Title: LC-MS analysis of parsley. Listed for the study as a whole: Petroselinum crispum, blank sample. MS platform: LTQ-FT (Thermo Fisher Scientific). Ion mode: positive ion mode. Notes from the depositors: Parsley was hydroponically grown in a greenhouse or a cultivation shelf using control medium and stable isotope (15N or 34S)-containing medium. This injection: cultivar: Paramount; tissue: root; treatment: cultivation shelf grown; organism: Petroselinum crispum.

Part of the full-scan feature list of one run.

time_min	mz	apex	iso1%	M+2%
86.98	1001.6732	2.0e4	-	-
86.98	829.5952	1.8e4	-	-
86.98	448.2585	1.8e4	-	-
86.98	517.5916	1.8e4	-	-
86.98	1113.2558	1.7e4	-	-
86.98	989.6719	1.6e4	-	-
87.01	555.3650	9.7e4	36	-
87.01	614.4025	9.5e4	61	-
87.01	302.2125	7.9e4	-	-
87.01	552.4637	7.2e4	-	-
87.01	622.4081	6.8e4	-	-
87.01	692.4951	5.2e4	-	-
87.01	677.0188	4.8e4	-	-
87.01	1155.8270	4.7e4	76	-
87.01	675.7470	4.6e4	-	-
87.01	673.2180	4.4e4	-	-
87.01	284.1976	4.1e4	-	-
87.01	584.3923	3.9e4	-	-
87.01	847.0620	3.8e4	-	-
87.01	659.4331	3.3e4	-	-
87.01	1101.7453	3.3e4	107	-
87.01	768.5671	3.1e4	-	-
87.01	1065.7215	3.0e4	61	-
87.01	501.2813	2.5e4	-	-
87.01	871.5729	2.4e4	-	-
87.01	1046.7303	2.2e4	-	-
87.01	581.3627	2.2e4	-	-
87.01	1057.7152	2.1e4	72	-
87.01	840.1379	2.0e4	-	-
87.01	480.8111	2.0e4	-	-
87.01	670.4300	2.0e4	-	-
87.01	874.5829	2.0e4	-	-
87.01	516.2297	2.0e4	-	-
87.01	375.2337	1.9e4	-	-
87.01	526.3418	1.8e4	-	-
87.01	727.5768	1.8e4	-	-
87.03	1083.7315	9.2e4	85	37
87.03	471.2705	8.9e4	35	-
87.03	629.4027	8.8e4	-	-
87.03	613.8187	8.5e4	-	-
87.03	599.3719	7.9e4	36	-
87.03	517.7156	7.7e4	-	-
87.03	768.5079	7.6e4	-	-
87.03	843.0915	7.5e4	-	-
87.03	519.2100	7.4e4	31	-
87.03	581.5135	7.4e4	-	-
87.03	562.9500	7.1e4	-	-
87.03	690.5432	7.0e4	-	-
87.03	649.9243	6.8e4	-	-
87.03	896.6490	6.5e4	-	-
87.03	750.2003	6.3e4	-	-
87.03	562.0704	6.0e4	-	-
87.03	1124.1035	5.5e4	-	-
87.03	339.2120	5.5e4	34	-
87.03	471.3474	5.3e4	-	-
87.03	612.6439	5.2e4	-	-
87.03	805.5650	5.1e4	37	-
87.03	747.0844	5.0e4	-	-
87.03	736.5759	4.9e4	-	-
87.03	1127.6271	4.8e4	-	-
87.03	561.1936	4.7e4	-	-
87.03	748.6391	4.6e4	-	-
87.03	699.5182	4.3e4	-	-
87.03	481.1326	4.1e4	-	-
87.03	502.2174	4.1e4	-	-
87.03	610.5643	4.0e4	-	-
87.03	846.0658	3.8e4	-	-
87.03	525.3546	3.8e4	-	-
87.03	369.2229	3.8e4	-	-
87.03	839.1582	3.7e4	-	-
87.03	1125.8624	3.6e4	-	-
87.03	642.4255	3.6e4	-	-
87.03	803.5461	3.4e4	-	-
87.03	599.4072	3.3e4	-	-
87.03	145.5068	3.1e4	-	-
87.03	759.5042	3.0e4	-	-
87.03	1343.8656	3.0e4	-	-
87.03	571.3969	3.0e4	-	-
87.03	520.7130	2.9e4	-	-
87.03	599.3540	2.9e4	-	-
87.03	517.3493	2.8e4	-	-
87.03	518.0884	2.8e4	-	-
87.03	1137.8174	2.7e4	-	-
87.03	449.3222	2.7e4	-	-
87.03	671.4587	2.7e4	93	-
87.03	483.0708	2.7e4	-	-
87.03	1211.8143	2.6e4	91	-
87.03	631.3820	2.4e4	-	-
87.03	1353.9825	2.4e4	-	-
87.03	674.4966	2.3e4	-	-
87.03	372.2338	2.0e4	-	-
87.03	519.9604	2.0e4	-	-
87.03	453.3367	2.0e4	-	-
87.03	439.3380	1.9e4	-	-
87.03	695.5066	1.9e4	-	-
87.03	963.5269	1.8e4	-	-
87.03	726.5049	1.7e4	-	-
87.03	145.7076	1.6e4	-	-
87.03	640.3934	1.6e4	-	-
87.06	613.8278	7.9e4	-	-
